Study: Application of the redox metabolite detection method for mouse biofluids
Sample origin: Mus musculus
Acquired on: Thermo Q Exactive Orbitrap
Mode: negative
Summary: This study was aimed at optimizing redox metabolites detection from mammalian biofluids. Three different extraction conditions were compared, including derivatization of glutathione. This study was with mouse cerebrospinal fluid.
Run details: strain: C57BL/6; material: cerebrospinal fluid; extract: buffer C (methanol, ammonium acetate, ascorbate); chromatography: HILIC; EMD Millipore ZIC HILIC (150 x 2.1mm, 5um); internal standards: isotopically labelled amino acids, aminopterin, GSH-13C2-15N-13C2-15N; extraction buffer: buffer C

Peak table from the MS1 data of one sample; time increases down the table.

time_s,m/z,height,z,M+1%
683,340.204,2.8e4,-,-
683,166.015,2.5e4,-,-
683,143.035,2.4e4,-,-
683,114.936,2.0e4,-,-
685,375.038,1.1e5,-,-
685,426.937,9.9e4,-,-
685,257.982,9.7e4,-,-
685,359.043,8.3e4,-,-
685,290.971,8.2e4,-,-
685,570.998,8.2e4,-,-
685,385.063,5.9e4,-,-
685,200.986,4.8e4,-,-
685,173.958,4.5e4,-,-
685,174.017,4.2e4,-,-
685,260.992,3.6e4,-,-
685,328.925,3.4e4,-,-
685,259.984,3.3e4,-,-
685,295.885,3.1e4,-,-
685,302.052,3.0e4,-,-
685,103.999,2.8e4,-,-
685,254.989,2.6e4,-,-
685,416.947,2.5e4,-,-
685,398.058,2.5e4,-,-
685,294.993,2.5e4,-,-
685,406.903,2.4e4,-,-
685,427.011,2.4e4,-,-
685,132.868,2.0e4,-,-
685,501.216,2.0e4,-,-
685,107.934,2.0e4,-,-
685,166.023,1.9e4,-,-
685,442.962,1.8e4,-,-
687,116.080,3.0e4,-,-
687,142.999,2.1e4,-,-
687,297.883,2.1e4,-,-
687,330.980,2.0e4,-,-
687,320.896,1.8e4,-,-
690,380.048,1.3e5,-,-
690,232.925,5.4e4,-,-
690,159.066,2.7e4,-,-
690,251.016,2.6e4,-,-
690,328.880,2.4e4,-,-
690,203.056,2.0e4,-,-
690,254.015,2.0e4,-,-
690,220.936,1.9e4,-,-
692,359.043,1.7e5,-,-
692,332.063,1.2e5,-,-
692,273.006,9.1e4,-,-
692,278.998,9.0e4,-,-
692,375.038,8.0e4,-,-
692,349.041,7.6e4,-,-
692,253.002,5.5e4,-,-
692,426.937,5.5e4,-,-
692,302.052,5.4e4,-,-
692,364.991,5.1e4,-,-
692,339.057,4.8e4,-,-
692,373.039,4.7e4,-,-
692,152.989,4.6e4,-,-
692,312.172,2.9e4,-,-
692,441.181,2.8e4,-,-
692,189.004,2.7e4,-,-
692,194.940,2.6e4,-,-
692,223.076,2.5e4,-,-
692,356.976,2.4e4,-,-
692,96.009,2.1e4,-,-
692,234.992,2.0e4,-,-
692,278.002,1.9e4,-,-
692,149.995,1.9e4,-,-
692,125.061,1.8e4,-,-
694,221.030,3.0e4,-,-
694,197.958,2.5e4,-,-
694,247.007,1.9e4,-,-
694,114.936,1.8e4,-,-
696,138.988,4.1e4,-,-
696,140.981,3.4e4,-,-
696,252.994,2.5e4,-,-
696,322.899,2.0e4,-,-
696,173.046,2.0e4,-,-
698,150.962,1.1e5,-,-
698,216.934,8.3e4,-,-
698,281.015,8.0e4,-,-
698,144.946,7.2e4,-,-
698,289.949,6.0e4,-,-
698,128.968,5.9e4,-,-
698,256.927,4.4e4,-,-
698,348.917,4.4e4,-,-
698,290.947,4.3e4,-,-
698,244.929,4.2e4,-,-
698,269.943,3.6e4,-,-
698,148.967,3.2e4,-,-
698,342.990,2.7e4,-,-
698,100.988,2.4e4,-,-
698,316.882,2.3e4,-,-
698,277.018,2.3e4,-,-
698,131.071,2.1e4,-,-
698,263.004,2.1e4,-,-
698,141.056,2.0e4,-,-
698,299.044,1.8e4,-,-
700,287.953,1.6e5,-,-
700,278.015,7.4e4,-,-
701,270.939,1.5e5,-,-
